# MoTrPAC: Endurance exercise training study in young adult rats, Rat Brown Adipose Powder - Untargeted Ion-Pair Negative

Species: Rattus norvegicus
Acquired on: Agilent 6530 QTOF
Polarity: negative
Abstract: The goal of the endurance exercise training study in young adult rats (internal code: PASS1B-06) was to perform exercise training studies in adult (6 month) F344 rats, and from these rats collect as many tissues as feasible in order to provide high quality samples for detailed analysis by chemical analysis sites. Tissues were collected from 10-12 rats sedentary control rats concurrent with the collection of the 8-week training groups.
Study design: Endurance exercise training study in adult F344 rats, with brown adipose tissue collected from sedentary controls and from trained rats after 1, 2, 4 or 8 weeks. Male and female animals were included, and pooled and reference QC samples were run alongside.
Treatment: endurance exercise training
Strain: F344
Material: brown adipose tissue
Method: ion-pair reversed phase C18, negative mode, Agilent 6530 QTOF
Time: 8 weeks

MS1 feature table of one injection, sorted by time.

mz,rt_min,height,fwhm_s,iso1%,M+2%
303.902,4.97,1.8e3,50,-,-
645.089,4.98,3.0e3,11,-,-
523.907,4.98,2.5e3,56,-,-
975.207,4.98,1.9e3,7,-,-
450.927,4.98,1.9e3,7,-,-
428.027,5.00,8.5e3,10,-,-
569.104,5.00,6.4e3,11,27,-
410.939,5.00,3.5e3,47,-,-
368.924,5.00,3.0e3,60,-,-
627.018,5.00,2.6e3,14,-,-
413.984,5.00,2.3e3,69,-,-
625.880,5.00,2.0e3,40,-,-
353.963,5.02,3.4e3,51,-,-
531.920,5.02,3.0e3,51,-,-
525.900,5.02,2.2e3,62,-,-
471.937,5.03,2.0e3,43,-,-
549.125,5.03,1.9e3,7,-,-
744.925,5.03,1.8e3,34,-,-
429.949,5.05,5.9e3,71,-,-
412.934,5.05,3.2e3,38,-,-
440.970,5.05,2.0e3,48,-,-
103.921,5.05,1.9e3,17,-,-
448.923,5.05,1.9e3,32,-,-
489.906,5.05,1.8e3,48,-,-
299.006,5.07,7.8e3,70,-,-
347.946,5.07,5.9e3,76,16,-
400.979,5.07,2.4e3,71,-,-
687.912,5.07,2.3e3,35,-,-
571.913,5.07,2.0e3,35,-,-
202.987,5.08,1.9e3,53,-,-
235.979,5.08,1.8e3,45,-,-
415.981,5.10,2.1e3,46,-,-
288.084,5.10,1.8e3,26,-,-
447.922,5.12,5.9e3,58,-,-
576.939,5.12,2.5e3,55,-,-
455.995,5.13,3.3e3,78,-,-
431.943,5.13,2.3e3,57,-,-
352.948,5.13,1.9e3,73,-,-
189.957,5.15,5.4e3,60,-,-
525.004,5.17,2.6e3,8,-,-
371.887,5.17,2.0e3,46,-,-
448.066,5.18,4.1e3,7,-,-
463.021,5.18,3.5e3,9,-,-
516.955,5.18,3.5e3,49,-,-
447.061,5.18,3.3e3,16,-,-
464.029,5.18,2.4e3,7,-,-
390.965,5.20,2.5e3,40,-,-
526.009,5.20,2.3e3,8,-,-
533.944,5.20,2.1e3,18,-,-
497.982,5.20,2.1e3,48,-,-
449.975,5.22,2.0e3,41,-,-
478.992,5.22,1.9e3,8,-,-
340.995,5.23,3.2e3,50,-,-
580.986,5.23,1.9e3,33,-,-
422.998,5.25,3.0e3,69,-,-
492.942,5.25,2.8e3,38,-,-
373.992,5.27,2.3e3,56,-,-
334.977,5.27,2.2e3,51,-,-
518.954,5.27,2.1e3,32,-,-
498.984,5.28,3.1e3,70,-,-
394.961,5.28,2.3e3,49,-,-
494.937,5.28,2.0e3,14,-,-
593.950,5.30,3.1e3,13,-,-
416.981,5.30,2.8e3,54,-,-
560.993,5.30,2.5e3,11,-,-
318.975,5.30,2.2e3,55,-,-
616.925,5.30,2.1e3,10,62,-
607.902,5.30,2.1e3,24,-,-
476.957,5.30,2.0e3,29,-,-
176.988,5.30,2.0e3,29,-,-
538.998,5.30,2.0e3,23,-,-
631.955,5.30,1.9e3,71,-,-
407.906,5.30,1.9e3,37,-,-
434.952,5.32,3.3e3,70,-,-
549.038,5.32,2.8e3,8,-,-
579.971,5.32,2.5e3,14,-,-
562.989,5.32,2.3e3,12,-,-
891.112,5.32,2.2e3,6,-,-
566.964,5.32,2.0e3,13,-,-
625.024,5.32,2.0e3,8,-,-
467.035,5.33,7.2e3,9,20,-
544.979,5.33,6.3e3,8,27,-
543.021,5.33,4.4e3,8,-,-
557.984,5.33,3.4e3,10,-,-
573.967,5.33,2.3e3,50,-,-
207.968,5.33,2.0e3,79,-,-
679.193,5.35,4.1e3,7,34,-
491.964,5.35,3.3e3,46,-,-
415.980,5.35,3.0e3,43,-,-
598.957,5.35,2.6e3,52,-,-
331.981,5.35,2.4e3,54,-,-
534.923,5.35,2.0e3,17,-,-
131.917,5.35,2.0e3,17,-,-
533.950,5.35,2.0e3,10,-,-
484.905,5.35,1.9e3,67,-,-
398.878,5.35,1.8e3,52,-,-
450.922,5.37,2.4e3,13,-,-
586.935,5.37,2.3e3,27,-,-
558.979,5.37,2.1e3,10,-,-
505.935,5.37,1.9e3,95,-,-
267.935,5.38,7.3e3,80,25,-
367.916,5.38,4.7e3,57,-,-
390.969,5.38,2.3e3,9,-,-
532.922,5.38,2.1e3,10,-,-
227.920,5.38,1.9e3,43,-,-
415.062,5.40,3.2e3,4,-,-
480.882,5.42,2.0e3,21,-,-
448.916,5.42,1.8e3,19,-,-
332.974,5.43,2.2e3,6,-,-
409.961,5.43,2.0e3,49,-,-
375.018,5.45,3.4e3,8,-,-
241.012,5.47,3.2e3,6,-,-
135.030,5.47,3.1e3,8,-,-
462.925,5.48,2.7e3,54,-,-
293.019,5.48,2.6e3,8,-,-
218.007,5.52,2.2e3,87,-,-
504.935,5.55,3.4e3,58,-,-
621.976,5.55,3.3e3,5,-,-
481.960,5.55,2.1e3,4,-,-
388.979,5.57,7.0e3,6,-,-
445.992,5.57,6.3e3,6,-,-
843.110,5.57,6.1e3,4,-,-
599.995,5.57,5.9e3,5,-,-
371.006,5.57,5.2e3,6,-,-
431.030,5.57,5.0e3,6,-,-
467.973,5.57,4.3e3,7,-,-
390.973,5.57,3.9e3,5,-,-
437.045,5.57,3.6e3,7,-,-
403.981,5.57,3.5e3,4,-,-
645.051,5.57,3.5e3,5,-,-
651.068,5.57,2.8e3,4,-,-
585.942,5.57,2.8e3,6,-,-
385.973,5.57,2.7e3,6,-,-
549.975,5.57,2.6e3,6,-,-
386.979,5.57,2.4e3,4,-,-
668.989,5.57,2.4e3,4,-,-
865.091,5.57,2.2e3,4,-,-
603.002,5.57,2.0e3,4,-,-
443.895,5.57,2.0e3,10,-,-
503.941,5.57,1.8e3,15,-,-
453.010,5.58,5.0e3,7,-,-
422.932,5.58,4.8e3,39,-,-
535.012,5.58,2.6e3,7,-,-
470.981,5.58,2.5e3,5,-,-
320.901,5.58,2.1e3,12,-,-
472.997,5.58,2.1e3,4,-,-
841.247,5.60,3.5e3,10,-,-
394.957,5.60,1.9e3,11,-,-
232.976,5.62,5.6e3,31,-,-
251.975,5.62,4.7e3,56,-,-
362.291,5.62,3.8e3,5,-,-
445.921,5.62,1.9e3,10,-,-
433.177,5.63,4.3e3,5,-,-
366.923,5.63,2.9e3,40,-,-
373.991,5.63,2.2e3,18,-,-
533.952,5.63,1.8e3,25,-,-
118.926,5.65,5.4e3,11,-,-
201.958,5.65,4.2e3,7,-,-
485.033,5.65,3.8e3,7,46,-
390.967,5.65,2.8e3,11,-,-
258.866,5.65,2.5e3,7,-,-
156.945,5.65,2.1e3,29,-,-
573.966,5.65,1.9e3,18,-,-
363.921,5.67,3.1e3,55,-,-
464.920,5.67,2.0e3,18,-,-
536.923,5.68,1.8e3,15,-,-
464.033,5.70,2.7e3,7,-,-
555.988,5.70,2.5e3,5,-,-
479.952,5.70,2.5e3,9,-,-
479.914,5.70,2.3e3,12,-,-
103.921,5.70,2.1e3,22,-,-
496.025,5.72,8.4e3,5,29,43
493.017,5.72,8.1e3,5,-,-
586.097,5.72,7.9e3,5,-,-
380.030,5.72,5.9e3,5,-,-
533.186,5.72,5.6e3,4,-,-
481.951,5.72,5.1e3,7,33,-
475.010,5.72,5.0e3,6,-,-
115.921,5.72,4.5e3,12,-,-
399.028,5.72,4.2e3,7,-,-
521.046,5.72,4.1e3,6,-,-
100.934,5.72,4.0e3,19,-,-
317.969,5.72,3.2e3,8,-,-
593.947,5.72,3.1e3,9,-,-
593.031,5.72,3.1e3,5,-,-
589.105,5.72,3.1e3,5,-,-
554.983,5.72,3.0e3,7,-,-
117.929,5.72,3.0e3,10,-,-
413.001,5.72,2.7e3,9,-,-
436.952,5.72,2.6e3,10,-,-
499.954,5.72,2.5e3,6,-,-
521.963,5.72,2.4e3,6,-,-
397.032,5.72,2.4e3,6,-,-
509.964,5.72,2.2e3,6,-,-
626.966,5.72,2.1e3,4,-,-
517.962,5.72,1.9e3,11,-,-
347.026,5.73,8.1e3,5,-,-
303.952,5.73,7.8e3,7,22,24
129.020,5.73,7.1e3,5,-,-
363.974,5.73,5.9e3,8,-,-
417.949,5.73,5.2e3,6,-,-
99.009,5.73,4.9e3,6,-,-
449.975,5.73,4.7e3,6,-,-
112.988,5.73,4.6e3,6,-,-
399.940,5.73,4.5e3,7,-,-
302.067,5.73,3.9e3,6,-,-
349.013,5.73,3.8e3,7,-,-
434.989,5.73,3.1e3,7,-,-
181.011,5.73,2.7e3,10,-,-
525.046,5.73,2.6e3,5,-,-
402.946,5.73,2.5e3,4,-,-
111.009,5.73,2.4e3,6,-,-
352.981,5.73,2.4e3,6,-,-
202.929,5.73,2.4e3,6,-,-
286.950,5.73,2.3e3,5,-,-
369.007,5.73,2.3e3,5,-,-
575.934,5.73,2.3e3,6,49,-
521.959,5.73,2.3e3,7,-,-
57.036,5.73,2.3e3,5,-,-
552.981,5.73,2.3e3,4,-,-
304.064,5.73,2.3e3,6,-,-
597.031,5.73,2.2e3,5,-,-
312.095,5.73,2.0e3,5,-,-
345.963,5.73,2.0e3,7,-,-
444.936,5.73,2.0e3,4,-,-
445.977,5.75,4.2e3,8,-,-
330.999,5.75,3.3e3,7,-,-
288.950,5.75,3.2e3,9,-,-
145.014,5.75,2.5e3,4,-,-
370.953,5.75,2.5e3,10,-,-
385.958,5.75,2.4e3,5,-,-
270.978,5.75,2.0e3,7,-,-
452.956,5.75,2.0e3,10,-,-
263.938,5.75,1.8e3,11,-,-
481.902,5.78,1.9e3,11,-,-
464.921,5.80,2.1e3,8,-,-
171.945,5.85,2.2e3,10,-,-
263.994,5.87,3.5e3,36,-,-
131.945,5.87,3.2e3,6,-,-
289.884,5.87,2.6e3,9,-,-
529.111,5.87,2.4e3,4,-,-
61.990,5.87,2.3e3,5,-,-
209.964,5.87,2.1e3,11,-,-
119.036,5.88,4.4e3,5,-,-
211.960,5.88,3.0e3,28,-,-
227.923,5.88,1.9e3,10,-,-
102.977,5.92,7.3e3,14,-,-
344.970,5.92,5.7e3,4,-,-
308.100,5.92,5.1e3,6,-,-
134.895,5.92,2.0e3,19,-,-
759.725,5.95,6.3e3,5,-,-
447.958,5.95,5.8e3,6,-,-
209.031,5.95,5.4e3,8,-,-
196.895,5.95,4.6e3,10,-,-
857.703,5.95,4.5e3,5,-,-
316.035,5.95,4.1e3,6,-,-
87.010,5.95,3.7e3,9,-,-
228.946,5.95,2.7e3,9,-,-
296.010,5.95,2.7e3,5,-,-
57.036,5.95,2.5e3,4,-,-
661.749,5.95,1.9e3,6,-,-
582.069,5.97,7.4e3,6,-,-
446.820,5.97,6.4e3,6,-,-
147.031,5.97,5.1e3,6,-,-
129.020,5.97,4.9e3,6,-,-
680.044,5.97,4.0e3,6,-,-
716.139,5.97,2.9e3,6,-,-
290.946,5.97,2.6e3,12,-,-
178.884,5.97,2.1e3,4,-,-
728.794,5.97,2.1e3,6,-,-
544.796,5.97,2.1e3,6,-,-
163.025,5.97,2.0e3,5,-,-
860.708,5.97,2.0e3,6,-,-
448.816,5.97,1.9e3,7,-,-
101.026,6.00,2.9e3,6,-,-
630.819,6.02,7.7e3,7,-,-
646.784,6.02,7.2e3,7,-,-
428.848,6.02,7.0e3,8,-,-
842.737,6.02,5.7e3,6,-,-
346.296,6.02,5.5e3,6,-,-
664.757,6.02,3.8e3,6,-,-
882.692,6.02,3.6e3,6,-,-
762.733,6.02,3.4e3,6,-,-
800.002,6.02,2.9e3,7,-,-
330.873,6.02,2.1e3,8,-,-
962.696,6.02,2.1e3,8,-,-
611.145,6.03,5.7e3,11,-,-
434.865,6.03,5.6e3,9,-,-
864.719,6.03,4.6e3,7,-,-
548.807,6.03,3.8e3,8,-,-
750.777,6.03,3.6e3,9,-,-
336.888,6.03,3.4e3,9,-,-
198.919,6.03,3.3e3,8,-,-
766.742,6.03,3.1e3,5,-,-
848.752,6.03,2.6e3,8,-,-
290.089,6.03,2.0e3,3,-,-
217.003,6.05,2.5e3,5,-,-
652.800,6.07,3.5e3,9,-,-
772.759,6.07,1.9e3,6,-,-
456.012,6.08,6.8e3,11,36,72
99.926,6.08,2.9e3,11,-,-
450.829,6.08,2.4e3,13,-,-
668.764,6.08,2.2e3,7,-,-
570.788,6.08,2.1e3,6,-,-
403.944,6.08,1.9e3,8,-,-
132.901,6.10,5.9e3,12,-,-
137.892,6.12,4.2e3,11,-,-
436.944,6.12,3.2e3,17,34,75
153.869,6.13,4.8e3,11,-,-
74.941,6.15,2.2e3,4,-,-
155.866,6.17,3.3e3,11,-,-
270.797,6.17,1.9e3,10,-,-
72.944,6.20,7.6e3,14,-,-
381.009,6.28,5.4e3,6,-,-
276.941,6.28,4.1e3,5,-,-
398.981,6.28,3.0e3,6,-,-
463.013,6.28,2.1e3,5,-,-
265.042,6.28,2.0e3,6,-,-
299.006,6.30,8.3e3,6,-,-
59.015,6.30,6.8e3,6,-,-
358.946,6.30,5.3e3,5,11,-
141.017,6.30,4.7e3,6,-,-
96.970,6.30,4.3e3,6,-,-
374.992,6.30,4.0e3,6,-,-
340.994,6.30,3.5e3,5,-,-
132.923,6.30,3.1e3,7,-,-
346.296,6.30,3.0e3,7,-,-
378.981,6.30,3.0e3,4,-,-
498.983,6.30,2.5e3,4,-,-
78.960,6.30,2.4e3,6,-,-
505.002,6.30,2.2e3,5,-,-
440.952,6.30,2.2e3,7,-,-
416.981,6.30,2.1e3,4,-,-
392.964,6.30,2.1e3,7,-,-
305.023,6.30,2.1e3,6,-,-
282.959,6.30,1.9e3,6,-,-
316.980,6.31,5.8e3,6,-,-
341.024,6.31,3.4e3,4,-,-
476.958,6.31,2.6e3,7,-,-
439.096,6.31,2.1e3,5,-,-
356.995,6.31,2.1e3,5,-,-
115.920,6.31,1.8e3,7,-,-
119.036,6.31,1.8e3,5,-,-
371.035,6.33,7.6e3,10,-,-
1017.972,6.33,7.4e3,4,-,-
329.016,6.33,5.4e3,4,-,-
1062.017,6.33,4.8e3,4,-,-
286.968,6.33,2.2e3,3,-,-
411.020,6.33,2.0e3,5,-,-
1013.036,6.35,4.0e3,6,-,-
519.052,6.35,2.7e3,10,-,-
310.045,6.38,5.3e3,8,-,-
406.317,6.38,4.7e3,7,25,-
370.223,6.40,3.2e3,7,26,-
237.985,6.40,2.5e3,8,-,-
422.059,6.41,7.0e3,8,22,-
128.035,6.41,6.8e3,7,-,-
204.048,6.41,5.2e3,9,-,-
425.067,6.43,6.8e3,8,25,-
531.062,6.43,6.7e3,7,-,-
240.049,6.43,5.6e3,4,-,-
395.055,6.43,4.5e3,5,-,-
316.061,6.43,4.5e3,8,-,-
437.022,6.43,4.1e3,8,27,-
325.009,6.43,3.4e3,7,-,-
534.072,6.43,3.3e3,7,-,-
428.075,6.43,3.2e3,8,-,-
458.060,6.43,2.7e3,4,-,-
549.034,6.43,2.6e3,6,-,-
231.969,6.43,1.8e3,7,-,-
426.995,6.45,5.1e3,5,-,-
314.981,6.45,5.0e3,7,-,-
320.997,6.45,4.7e3,6,-,-
501.051,6.45,4.6e3,6,-,-
459.004,6.45,4.6e3,4,-,-
471.040,6.45,3.6e3,6,-,-
346.049,6.45,3.3e3,4,-,-
283.042,6.45,3.2e3,5,-,-
349.999,6.45,3.1e3,9,-,-
433.011,6.45,2.9e3,7,-,-
392.048,6.45,2.9e3,6,-,-
92.035,6.45,2.4e3,10,-,-
539.009,6.45,2.2e3,9,-,-
352.061,6.45,2.2e3,4,-,-
460.998,6.45,2.0e3,6,-,-
280.035,6.45,2.0e3,10,-,-
435.016,6.45,1.9e3,7,-,-
504.060,6.45,1.9e3,6,-,-
431.022,6.45,1.9e3,7,-,-
560.991,6.45,1.9e3,6,-,-
171.028,6.46,8.4e3,8,-,-
204.966,6.46,7.3e3,8,-,-
441.031,6.46,4.5e3,7,-,-
368.971,6.46,4.2e3,12,-,-
336.964,6.46,4.1e3,5,-,-
448.979,6.46,3.5e3,5,-,-
365.044,6.46,3.3e3,7,-,-
264.903,6.46,3.1e3,5,-,-
335.033,6.46,3.1e3,12,-,-
493.023,6.46,3.1e3,6,-,-
